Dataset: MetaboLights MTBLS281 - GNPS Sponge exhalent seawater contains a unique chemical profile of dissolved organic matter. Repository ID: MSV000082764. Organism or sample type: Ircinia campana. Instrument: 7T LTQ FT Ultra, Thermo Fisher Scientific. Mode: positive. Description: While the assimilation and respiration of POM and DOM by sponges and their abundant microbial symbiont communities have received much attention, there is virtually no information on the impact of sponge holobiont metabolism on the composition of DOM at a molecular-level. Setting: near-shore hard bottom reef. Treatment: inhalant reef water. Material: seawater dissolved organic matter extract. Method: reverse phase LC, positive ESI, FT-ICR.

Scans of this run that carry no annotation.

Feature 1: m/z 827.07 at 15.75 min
-----
(310.179 47)
(359.430 78)
(399.199 73)
(401.663 46)
(403.072 97)
(436.151 115)
(467.148 47)
(473.394 59)
(495.391 62)
(522.886 65)
(545.156 71)
(592.146 71)
(633.345 96)
(640.162 74)
(680.149 72)
(694.566 112)
(707.117 58)
(711.946 52)
(718.175 56)
(721.584 245)
(727.500 116)
(747.148 52)
(751.232 74)
(753.541 109)
(765.549 132)
(766.118 76)
(767.228 262)
(773.265 170)
(780.865 54)
(783.231 56)
(790.447 170)
(791.112 164)
(791.886 158)
(796.974 142)
(808.260 725)
(809.269 999)
-----

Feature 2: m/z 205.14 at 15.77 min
-----
(86.909 999)
(135.146 49)
(145.034 70)
(159.086 87)
(161.165 56)
(163.103 185)
(177.009 197)
(187.025 505)
(188.099 43)
-----

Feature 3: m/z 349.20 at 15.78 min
-----
(285.186 68)
(287.013 60)
(289.185 63)
(303.066 137)
(304.123 58)
(313.154 152)
(331.152 999)
(332.105 73)
-----

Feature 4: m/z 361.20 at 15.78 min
-----
(297.150 81)
(299.205 52)
(301.252 60)
(315.108 136)
(325.076 148)
(343.032 999)
(344.001 47)
-----

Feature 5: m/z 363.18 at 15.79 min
-----
(285.017 55)
(299.022 58)
(303.200 58)
(317.071 135)
(326.662 44)
(327.201 151)
(344.217 117)
(345.037 999)
(346.153 76)
-----

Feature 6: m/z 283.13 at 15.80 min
-----
(223.188 80)
(237.090 223)
(247.171 72)
(255.091 622)
(265.053 999)
-----

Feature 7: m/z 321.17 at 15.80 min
-----
(219.141 47)
(232.971 47)
(257.230 66)
(259.129 44)
(261.128 84)
(265.143 51)
(275.123 102)
(277.053 75)
(285.143 220)
(303.141 999)
-----

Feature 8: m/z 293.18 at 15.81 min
-----
(219.123 69)
(229.112 63)
(233.041 61)
(247.082 153)
(249.083 53)
(257.136 112)
(265.130 63)
(275.111 999)
-----

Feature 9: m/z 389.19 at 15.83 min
-----
(308.987 74)
(325.211 45)
(329.146 52)
(343.121 127)
(344.160 43)
(345.142 85)
(353.026 171)
(357.066 44)
(361.211 78)
(371.054 999)
(372.120 77)
-----

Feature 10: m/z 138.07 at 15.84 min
-----
(69.007 145)
(81.897 106)
(94.115 96)
(95.917 999)
(109.953 396)
(111.046 171)
(119.940 506)
(120.872 161)
-----

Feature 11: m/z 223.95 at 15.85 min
-----
(95.049 51)
(110.038 49)
(116.889 340)
(120.971 57)
(135.084 141)
(136.142 46)
(138.975 120)
(147.075 44)
(149.198 74)
(152.026 60)
(154.002 59)
(159.160 47)
(163.066 339)
(164.107 85)
(164.929 298)
(166.980 123)
(168.192 42)
(177.117 288)
(178.197 248)
(179.124 73)
(181.046 205)
(182.119 82)
(183.022 225)
(187.202 75)
(192.026 72)
(194.228 59)
(194.988 253)
(196.139 267)
(205.075 999)
(206.021 693)
(207.037 185)
(208.992 49)
-----

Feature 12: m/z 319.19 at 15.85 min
-----
(229.084 42)
(255.109 69)
(259.093 64)
(273.100 159)
(275.163 44)
(283.199 148)
(301.065 999)
-----
